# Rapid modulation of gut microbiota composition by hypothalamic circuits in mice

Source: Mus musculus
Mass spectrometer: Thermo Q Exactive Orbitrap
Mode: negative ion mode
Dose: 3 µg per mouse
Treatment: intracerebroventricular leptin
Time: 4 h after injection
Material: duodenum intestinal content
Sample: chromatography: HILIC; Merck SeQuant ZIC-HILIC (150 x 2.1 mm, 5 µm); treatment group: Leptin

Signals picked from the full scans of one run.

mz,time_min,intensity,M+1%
262.104,13.63,3.3e5,-
202.084,13.63,1.9e5,-
303.131,13.63,1.1e5,-
133.010,13.63,6.9e4,-
385.257,13.63,6.5e4,-
138.986,13.63,6.2e4,-
333.142,13.63,5.8e4,-
183.056,13.63,2.5e4,-
606.074,13.69,5.0e5,17
273.120,13.69,2.5e5,-
182.997,13.69,1.6e5,-
90.980,13.74,3.8e5,-
540.052,13.74,1.9e5,-
182.982,13.74,1.4e5,-
187.098,13.74,6.6e4,-
346.137,13.74,6.5e4,-
165.057,13.74,4.0e4,-
169.063,13.74,3.6e4,-
154.929,13.74,3.1e4,-
259.104,13.79,6.0e5,-
218.079,13.79,4.8e5,-
322.045,13.79,1.5e5,-
232.932,13.79,1.4e5,-
182.998,13.79,1.2e5,-
435.236,13.79,7.5e4,-
428.288,13.79,4.1e4,-
160.042,13.79,3.7e4,-
63.992,13.79,3.7e4,-
73.971,13.79,3.4e4,-
102.021,13.85,2.3e5,-
229.005,13.85,8.1e4,-
229.156,13.85,6.1e4,-
213.125,13.85,5.6e4,-
159.067,13.85,5.4e4,-
139.053,13.85,5.0e4,-
145.015,13.85,3.3e4,-
185.057,13.85,3.2e4,-
319.126,13.90,8.8e4,-
289.115,13.90,7.5e4,-
227.141,13.90,4.4e4,-
389.223,13.90,3.3e4,-
130.089,13.95,6.2e5,-
148.045,13.95,5.1e5,-
163.026,13.95,4.1e5,-
91.027,13.95,3.8e5,-
292.115,13.95,3.0e5,-
188.069,13.95,3.0e5,-
88.041,13.95,2.6e5,-
295.090,13.95,2.5e5,-
157.977,13.95,1.2e5,-
417.175,13.95,7.1e4,-
248.078,13.95,6.6e4,-
82.947,13.95,4.5e4,-
188.983,13.95,3.9e4,-
255.029,13.95,3.8e4,-
420.174,13.95,3.5e4,-
98.026,13.95,3.4e4,-
249.922,13.95,3.4e4,-
151.041,13.95,2.3e4,-
68.996,14.01,4.2e5,-
209.067,14.01,3.6e5,-
248.922,14.01,2.3e5,-
301.131,14.01,2.2e5,-
175.026,14.01,1.8e5,-
164.958,14.01,1.8e5,-
74.025,14.01,1.8e5,-
433.169,14.01,1.6e5,-
182.983,14.01,1.6e5,-
114.057,14.01,1.1e5,-
119.948,14.01,1.1e5,-
154.059,14.01,9.9e4,-
217.992,14.01,9.6e4,-
189.932,14.01,9.1e4,-
258.916,14.01,7.8e4,-
134.001,14.01,5.8e4,-
121.945,14.01,5.2e4,-
217.120,14.01,5.0e4,-
267.953,14.01,4.4e4,-
139.005,14.01,4.2e4,-
82.955,14.01,3.6e4,-
125.001,14.01,3.3e4,-
176.039,14.01,2.9e4,-
167.047,14.01,2.6e4,-
75.009,14.06,5.6e5,-
245.089,14.06,2.5e5,-
423.236,14.06,1.6e5,-
140.013,14.06,1.1e5,-
248.960,14.06,9.4e4,-
135.972,14.06,6.4e4,-
159.966,14.06,5.5e4,-
174.100,14.06,3.9e4,-
72.009,14.06,2.9e4,-
357.251,14.11,1.5e5,-
157.013,14.11,1.3e5,-
172.959,14.11,1.0e5,-
349.137,14.11,9.1e4,-
254.015,14.11,8.3e4,-
376.148,14.11,6.3e4,-
113.050,14.11,4.6e4,-
245.947,14.11,3.2e4,-
